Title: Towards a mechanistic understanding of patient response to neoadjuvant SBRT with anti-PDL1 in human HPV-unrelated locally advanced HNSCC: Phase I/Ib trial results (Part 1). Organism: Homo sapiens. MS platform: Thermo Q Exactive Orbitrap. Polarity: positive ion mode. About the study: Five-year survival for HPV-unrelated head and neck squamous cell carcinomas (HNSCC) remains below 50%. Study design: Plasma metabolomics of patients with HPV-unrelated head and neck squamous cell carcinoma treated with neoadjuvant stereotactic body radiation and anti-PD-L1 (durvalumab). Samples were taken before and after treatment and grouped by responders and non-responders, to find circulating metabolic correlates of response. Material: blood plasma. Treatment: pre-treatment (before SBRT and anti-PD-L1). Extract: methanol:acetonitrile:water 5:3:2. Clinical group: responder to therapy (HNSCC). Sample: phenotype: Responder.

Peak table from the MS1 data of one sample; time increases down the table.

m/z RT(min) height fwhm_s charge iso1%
127.062 2.48 8.3e3 10 - -
171.138 2.49 9.3e3 4 - -
109.076 2.50 8.0e4 16 - -
169.108 2.50 1.3e4 23 - -
224.067 2.50 1.3e4 16 - -
85.062 2.50 1.2e4 13 - -
668.176 2.50 1.1e4 20 - -
297.242 2.50 1.0e4 5 - -
97.053 2.50 9.7e3 2 - -
269.211 2.50 9.5e3 8 - -
179.056 2.50 9.3e3 4 - -
167.930 2.50 9.1e3 2 - -
121.051 2.50 9.0e3 14 - -
158.964 2.50 8.8e3 5 - -
72.058 2.50 8.0e3 4 - -
115.051 2.50 1.2e5 16 - -
84.032 2.50 2.7e4 10 - -
154.086 2.50 1.7e4 7 - -
158.056 2.50 1.6e4 4 - -
167.056 2.50 1.3e4 19 - -
142.050 2.50 1.2e4 12 - -
127.074 2.50 1.1e4 7 - -
85.029 2.50 1.1e4 20 - -
106.040 2.50 9.5e3 7 - -
168.113 2.50 8.6e3 9 - -
151.070 2.50 8.4e3 5 - -
155.056 2.50 8.0e3 3 - -
800.615 2.50 6.7e3 4 - -
194.104 2.50 6.5e3 2 - -
112.063 2.51 8.6e4 19 - -
86.072 2.51 1.1e4 7 - -
70.030 2.51 1.1e4 28 - -
152.045 2.51 1.0e4 8 - -
130.098 2.51 1.0e4 13 - -
100.027 2.51 8.4e3 9 - -
200.201 2.51 7.8e3 3 - -
151.087 2.51 7.3e3 13 - -
83.040 2.52 2.3e4 3 - -
147.079 2.52 1.2e4 18 - -
192.101 2.52 1.1e4 17 - -
154.134 2.52 1.0e4 8 - -
100.087 2.52 7.7e3 4 - -
123.055 2.53 1.7e5 4 - -
113.060 2.53 4.5e4 3 - -
85.068 2.53 2.3e4 9 - -
447.117 2.53 1.5e4 19 - -
196.119 2.53 1.3e4 22 - -
192.088 2.53 1.3e4 15 - -
167.082 2.53 1.2e4 4 - -
141.014 2.53 1.1e4 6 - -
115.076 2.53 1.1e4 4 - -
228.232 2.53 1.0e4 5 - -
139.158 2.53 9.9e3 6 - -
158.081 2.53 9.7e3 4 - -
115.039 2.53 9.6e3 8 - -
109.102 2.53 9.5e3 9 - -
180.113 2.53 9.3e3 3 - -
114.079 2.53 9.1e3 7 - -
169.145 2.53 8.7e3 5 - -
115.070 2.53 8.3e3 5 - -
637.305 2.54 4.8e4 2 - -
654.331 2.54 3.8e4 2 - -
659.287 2.54 2.2e4 2 - -
83.082 2.54 2.1e4 9 - -
682.362 2.54 1.1e4 3 - -
87.045 2.54 9.8e3 3 - -
86.085 2.54 9.5e3 6 - -
324.326 2.54 1.5e5 5 1 23
103.087 2.55 1.1e4 6 - -
71.025 2.55 6.5e3 6 - -
430.389 2.56 1.2e4 2 - -
170.081 2.56 1.0e4 29 - -
104.107 2.56 2.8e5 3 1 5
343.295 2.56 4.8e4 5 - -
428.373 2.56 3.2e4 3 - -
610.184 2.56 2.0e4 5 1 60
838.509 2.56 1.8e4 12 - -
83.041 2.56 1.8e4 2 - -
794.565 2.56 1.8e4 4 1 43
796.525 2.56 1.7e4 2 - -
497.342 2.56 1.3e4 2 - -
268.263 2.56 1.3e4 6 - -
424.363 2.56 1.3e4 4 - -
726.559 2.56 1.2e4 4 - -
785.650 2.56 1.1e4 10 - -
281.165 2.56 1.1e4 4 - -
512.415 2.56 1.1e4 3 - -
595.156 2.56 1.0e4 12 - -
194.140 2.56 9.8e3 16 - -
245.114 2.56 9.2e3 3 - -
181.145 2.56 8.0e3 3 - -
89.507 2.56 7.9e3 4 - -
282.279 2.56 7.2e3 4 - -
113.060 2.57 4.4e4 2 - -
321.315 2.57 3.7e4 4 - -
360.323 2.57 1.8e4 1 - -
257.114 2.57 1.4e4 6 - -
768.551 2.57 1.1e4 6 - -
134.045 2.57 1.0e4 3 - -
174.128 2.57 8.4e3 6 - -
167.931 2.57 6.5e3 2 - -
125.059 2.58 1.2e4 17 - -
241.074 2.58 1.0e4 3 - -
113.091 2.58 9.1e3 6 - -
281.247 2.58 8.3e3 4 - -
119.053 2.58 7.3e3 3 - -
196.091 2.58 6.9e3 4 - -
123.055 2.59 1.3e5 4 - -
229.119 2.59 7.4e3 4 - -
675.675 2.60 9.6e4 4 1 62
312.326 2.60 1.5e4 4 - -
632.806 2.60 9.5e3 3 - -
216.124 2.60 9.0e3 11 - -
705.581 2.61 1.2e4 12 - -
86.037 2.61 1.0e4 8 - -
113.060 2.62 4.5e4 13 - -
80.038 2.62 2.0e4 22 - -
85.029 2.62 1.3e4 16 - -
67.030 2.62 1.3e4 22 - -
149.071 2.62 1.2e4 20 - -
109.059 2.62 1.2e4 27 - -
322.077 2.62 1.2e4 19 - -
115.076 2.62 1.1e4 3 - -
85.062 2.62 1.1e4 15 - -
768.587 2.62 1.0e4 6 - -
154.093 2.62 9.8e3 10 - -
139.123 2.62 9.5e3 3 - -
152.045 2.62 8.6e3 4 - -
155.118 2.62 7.9e3 3 - -
124.059 2.62 1.5e4 11 - -
118.065 2.62 1.3e4 9 - -
298.082 2.62 1.3e4 12 - -
110.035 2.62 1.2e4 20 - -
123.069 2.62 1.1e4 5 - -
158.056 2.62 9.8e3 3 - -
151.070 2.62 9.3e3 5 - -
115.039 2.62 8.7e3 4 - -
391.284 2.62 8.6e3 9 - -
89.060 2.62 6.4e3 5 - -
111.044 2.63 8.8e3 6 - -
189.077 2.63 8.2e3 5 - -
374.099 2.64 9.0e3 10 - -
147.079 2.64 1.2e4 7 - -
669.175 2.64 8.1e3 3 - -
297.242 2.66 1.2e4 10 - -
497.343 2.66 1.1e4 6 - -
130.098 2.66 7.3e3 3 - -
111.021 2.67 1.4e4 23 - -
72.058 2.67 7.6e3 3 - -
124.076 2.67 6.3e3 3 - -
83.040 2.68 2.0e4 8 - -
768.587 2.68 1.2e4 3 - -
181.145 2.68 9.5e3 3 - -
127.106 2.68 9.3e3 5 - -
831.569 2.68 9.1e3 3 - -
158.964 2.68 8.3e3 11 - -
121.040 2.68 8.0e3 4 - -
155.118 2.68 7.3e3 2 - -
79.042 2.68 1.1e4 27 - -
101.048 2.68 1.1e4 4 - -
180.113 2.68 9.4e3 8 - -
86.037 2.68 7.4e3 6 - -
102.068 2.69 7.4e3 3 - -
482.405 2.70 2.1e4 6 - -
813.682 2.70 1.8e4 17 - -
394.352 2.70 1.8e4 9 - -
355.282 2.70 1.3e4 10 - -
771.570 2.70 1.1e4 8 - -
768.551 2.70 1.0e4 10 - -
570.457 2.70 9.9e3 5 - -
160.080 2.70 9.5e3 16 - -
222.098 2.70 8.9e3 4 - -
629.195 2.70 8.2e3 5 - -
792.551 2.70 7.1e3 4 - -
241.074 2.70 1.2e4 11 - -
166.086 2.70 9.8e3 4 - -
256.263 2.70 9.4e3 9 - -
135.075 2.70 8.7e3 5 - -
245.114 2.70 6.9e3 4 - -
438.379 2.71 1.9e4 9 - -
350.326 2.71 1.2e4 9 - -
152.071 2.71 1.2e4 17 - -
119.053 2.72 8.3e3 3 - -
151.070 2.72 6.4e3 3 - -
152.045 2.73 1.0e4 4 - -
282.279 2.73 9.9e3 7 - -
106.040 2.73 9.7e3 10 - -
554.176 2.73 4.2e4 2 1 48
122.084 2.73 1.3e4 26 - -
100.027 2.73 8.2e3 6 - -
133.076 2.73 7.7e3 2 - -
171.138 2.73 6.3e3 3 - -
83.486 2.74 2.7e4 11 - -
811.665 2.74 1.4e4 9 - -
281.247 2.75 1.4e4 4 - -
669.174 2.75 1.1e4 3 - -
132.066 2.75 9.0e3 8 - -
178.081 2.75 8.9e3 13 - -
109.102 2.75 8.3e3 4 - -
132.003 2.75 7.7e3 3 - -
97.053 2.75 9.8e3 4 - -
196.091 2.75 8.7e3 3 - -
67.030 2.75 7.9e3 2 - -
94.041 2.75 6.6e3 3 - -
161.078 2.76 1.2e4 26 - -
130.533 2.76 7.7e3 3 - -
227.104 2.77 1.0e4 25 - -
139.158 2.77 1.2e4 13 - -
164.093 2.77 9.1e3 4 - -
105.043 2.78 1.7e5 3 - -
146.117 2.78 5.3e4 3 - -
828.551 2.78 2.1e4 15 - -
150.128 2.78 1.2e4 21 - -
757.555 2.79 1.7e4 14 - -
797.585 2.79 1.5e4 20 - -
658.740 2.79 1.2e4 5 - -
768.587 2.79 1.1e4 5 - -
766.536 2.79 1.1e4 3 - -
281.165 2.79 1.1e4 12 - -
236.998 2.79 8.6e3 4 - -
269.226 2.79 6.8e4 2 1 19
217.104 2.79 2.4e4 8 - -
82.639 2.79 2.0e4 3 - -
796.524 2.79 1.7e4 9 - -
785.650 2.79 1.2e4 12 - -
145.985 2.79 1.0e4 9 - -
764.521 2.79 9.2e3 3 - -
775.603 2.80 3.9e4 6 - -
520.340 2.80 2.9e4 8 - -
522.355 2.80 2.8e4 5 - -
770.566 2.80 2.0e4 6 - -
173.079 2.80 1.7e4 8 - -
524.371 2.80 1.6e4 12 - -
705.581 2.80 1.2e4 12 - -
139.123 2.80 1.1e4 6 - -
544.338 2.80 1.1e4 4 - -
629.194 2.80 1.1e4 4 - -
542.321 2.80 1.0e4 4 - -
129.139 2.80 9.8e3 4 - -
137.107 2.80 9.2e3 6 - -
136.112 2.80 8.1e3 4 - -
497.343 2.80 7.6e3 6 - -
120.056 2.81 1.4e5 21 - -
113.060 2.81 3.1e4 2 - -
257.114 2.81 1.2e4 9 - -
729.589 2.82 1.3e4 22 - -
480.308 2.82 1.2e4 4 - -
127.106 2.82 1.2e4 3 - -
216.124 2.82 1.0e4 3 - -
521.343 2.82 8.5e3 4 - -
762.591 2.83 4.5e4 5 - -
725.557 2.83 2.5e4 6 1 42
733.556 2.83 1.7e4 6 - -
247.096 2.83 1.0e4 7 - -
132.066 2.83 1.0e4 5 - -
115.076 2.83 9.6e3 6 - -
72.058 2.83 9.4e3 5 - -
229.119 2.83 7.2e3 6 - -
82.042 2.83 1.3e4 4 - -
152.071 2.83 1.0e4 3 - -
127.062 2.83 9.8e3 12 - -
114.079 2.83 9.0e3 3 - -
160.087 2.83 8.9e3 5 - -
109.102 2.83 8.6e3 3 - -
111.044 2.83 7.8e3 4 - -
106.053 2.83 7.4e3 3 - -
269.107 2.84 1.2e4 4 - -
97.053 2.84 9.1e3 3 - -
322.078 2.85 1.2e4 9 - -
391.284 2.85 1.0e4 4 - -
72.045 2.86 3.0e5 37 - -
108.056 2.86 1.6e5 23 - -
80.949 2.86 8.6e4 39 - -
108.081 2.86 2.1e4 25 - -
142.134 2.86 1.2e4 7 - -
86.037 2.86 1.2e4 6 - -
184.073 2.87 4.1e4 2 - -
805.554 2.87 3.3e4 2 - -
213.983 2.87 8.5e3 15 - -
254.248 2.87 1.5e4 17 - -
113.091 2.87 1.2e4 3 - -
129.102 2.87 1.0e4 3 - -
264.090 2.88 1.8e4 22 - -
170.096 2.88 1.3e4 20 - -
227.154 2.88 1.1e4 14 - -
113.060 2.89 4.1e4 4 - -
164.093 2.89 1.6e4 7 - -
127.074 2.89 1.1e4 12 - -
298.082 2.89 1.4e4 11 - -
203.093 2.89 1.3e4 31 - -
230.103 2.89 1.2e4 18 - -
135.075 2.89 1.0e4 5 - -
669.175 2.89 9.3e3 6 - -
142.050 2.89 8.8e3 2 - -
144.982 2.90 2.0e5 7 - -
256.263 2.90 2.1e4 4 - -
268.263 2.90 1.7e4 5 - -
659.834 2.90 1.4e4 9 - -
152.045 2.90 1.2e4 9 - -
794.604 2.90 1.2e4 17 - -
71.025 2.90 1.1e4 2 - -
186.131 2.90 8.6e3 3 - -
83.486 2.91 2.6e4 7 - -
374.098 2.91 1.3e4 14 - -
189.101 2.91 1.3e4 7 - -
86.037 2.91 1.3e4 2 - -
148.074 2.91 1.2e4 4 - -
164.069 2.91 1.2e4 4 - -
85.061 2.91 1.0e4 3 - -
160.087 2.91 1.0e4 5 - -
87.045 2.91 8.3e3 2 - -
150.086 2.91 7.9e3 2 - -
282.279 2.91 1.9e4 5 - -
173.079 2.92 1.4e4 5 - -
73.077 2.92 2.1e4 11 - -
119.082 2.92 1.7e4 14 - -
96.922 2.92 1.6e4 16 - -
143.045 2.92 1.2e4 8 - -
156.113 2.92 1.2e4 7 - -
111.021 2.93 1.5e4 6 - -
229.120 2.93 1.3e4 5 - -
178.097 2.93 1.2e4 8 - -
269.211 2.93 1.2e4 8 - -
121.040 2.94 1.4e4 8 - -
176.101 2.94 1.3e4 6 - -
469.388 2.95 2.8e4 2 - -
155.118 2.95 1.1e4 4 - -
134.045 2.95 1.1e4 3 - -
136.070 2.95 9.8e3 5 - -
115.076 2.95 9.7e3 4 - -
166.134 2.95 9.2e3 3 - -
636.758 2.96 4.7e4 27 - -
322.077 2.96 1.3e4 3 - -
90.092 2.96 1.2e4 9 - -
369.351 2.96 4.6e4 8 - -
82.638 2.96 3.5e4 3 - -
83.487 2.96 3.3e4 3 - -
835.602 2.97 1.8e4 14 - -
770.565 2.97 1.7e4 5 - -
281.165 2.97 1.7e4 6 - -
145.097 2.97 1.5e4 14 - -
628.194 2.97 1.5e4 4 - -
240.232 2.97 1.5e4 21 - -
150.128 2.97 1.2e4 4 - -
542.321 2.97 1.0e4 3 - -
137.107 2.97 9.9e3 4 - -
145.985 2.97 9.5e3 4 - -
156.065 2.97 9.1e3 6 - -
153.139 2.97 9.0e3 3 - -
86.037 2.98 2.1e4 3 - -
271.227 2.98 1.9e4 16 - -
131.053 2.98 1.7e4 25 - -
208.957 2.98 1.4e4 4 - -
142.050 2.98 1.2e4 6 - -
178.072 2.98 1.2e4 7 - -
103.956 2.98 9.9e3 8 - -
611.167 2.99 1.9e4 22 - -
127.074 2.99 1.4e4 5 - -
281.052 2.99 1.0e4 8 - -
226.180 3.00 5.0e4 3 - -
151.070 3.00 1.5e4 14 - -
146.081 3.00 1.3e4 9 - -
153.127 3.00 1.1e4 4 - -
228.196 3.00 4.9e4 2 - -
129.102 3.00 3.8e4 3 - -
209.153 3.00 3.2e4 3 - -
408.308 3.00 1.9e4 2 - -
103.087 3.00 1.7e4 17 - -
158.081 3.00 1.3e4 11 - -
113.060 3.01 5.8e4 10 - -
202.072 3.01 1.7e4 4 - -
167.081 3.01 1.4e4 4 - -
127.062 3.01 1.3e4 3 - -
154.093 3.01 1.3e4 15 - -
130.098 3.01 1.3e4 17 - -
164.069 3.01 1.3e4 4 - -
269.211 3.01 1.2e4 3 - -
175.061 3.01 1.2e4 4 - -
231.135 3.01 1.1e4 5 - -
194.104 3.01 9.6e3 3 - -
97.060 3.01 9.5e3 3 - -
89.507 3.02 1.9e4 19 - -
595.156 3.02 1.7e4 15 - -
155.056 3.02 1.4e4 5 - -
172.956 3.02 1.3e4 7 - -
152.071 3.02 1.3e4 12 - -
213.098 3.02 1.2e4 3 - -
228.232 3.02 1.2e4 2 - -
91.051 3.02 1.1e4 5 - -
231.099 3.02 9.8e3 2 - -
82.639 3.02 3.0e4 6 - -
113.091 3.02 1.4e4 7 - -
145.050 3.02 1.1e4 3 - -
86.037 3.03 2.0e4 7 - -
537.166 3.03 1.9e4 6 - -
217.096 3.03 1.6e4 3 - -
212.093 3.03 1.2e4 3 - -
109.051 3.03 9.6e3 3 - -
97.053 3.03 2.9e4 7 - -
69.071 3.03 1.9e4 24 - -
